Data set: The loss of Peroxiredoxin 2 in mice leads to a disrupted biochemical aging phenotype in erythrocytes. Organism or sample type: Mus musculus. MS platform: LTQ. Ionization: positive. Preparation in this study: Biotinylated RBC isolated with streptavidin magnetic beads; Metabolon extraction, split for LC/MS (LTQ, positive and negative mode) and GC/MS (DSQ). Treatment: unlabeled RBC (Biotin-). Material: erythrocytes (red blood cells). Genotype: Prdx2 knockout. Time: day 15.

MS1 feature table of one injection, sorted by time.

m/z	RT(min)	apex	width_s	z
521.3	4.53	1.2e4	2	-
399.3	4.54	3.3e4	2	1
270.1	4.54	3.2e4	2	-
290.2	4.54	1.8e4	2	-
513.9	4.54	1.4e4	2	-
291.2	4.54	1.4e4	5	-
377.2	4.54	1.2e4	4	-
214.2	4.54	4.0e4	3	-
529.2	4.54	2.2e4	2	-
530.2	4.54	1.5e4	3	1
236.1	4.55	4.5e4	2	-
235.1	4.55	2.6e4	7	-
409.2	4.55	2.6e4	7	-
540.2	4.55	2.3e4	3	-
311.1	4.55	1.9e4	4	-
360.1	4.55	1.3e4	3	-
414.2	4.55	1.1e4	4	-
810.3	4.56	2.3e4	7	-
541.3	4.56	1.7e4	1	-
535.9	4.56	1.4e4	3	-
527.6	4.56	1.2e4	4	-
233.2	4.56	4.0e4	4	-
115.2	4.56	2.2e4	18	-
384.3	4.56	1.5e4	14	-
728.7	4.56	1.1e4	4	-
550.9	4.57	3.3e4	2	-
552.2	4.57	2.1e4	2	-
367.3	4.57	1.4e4	3	-
210.1	4.58	6.3e4	4	-
208.3	4.58	6.0e4	2	-
232.1	4.58	4.9e4	2	-
269.1	4.58	4.1e4	3	-
562.0	4.58	4.1e4	2	-
240.1	4.58	3.1e4	4	-
563.1	4.58	2.7e4	2	1
413.1	4.58	1.9e4	10	-
619.9	4.58	1.4e4	3	1
553.4	4.58	1.4e4	2	-
277.1	4.58	1.3e4	11	-
625.0	4.58	1.3e4	2	-
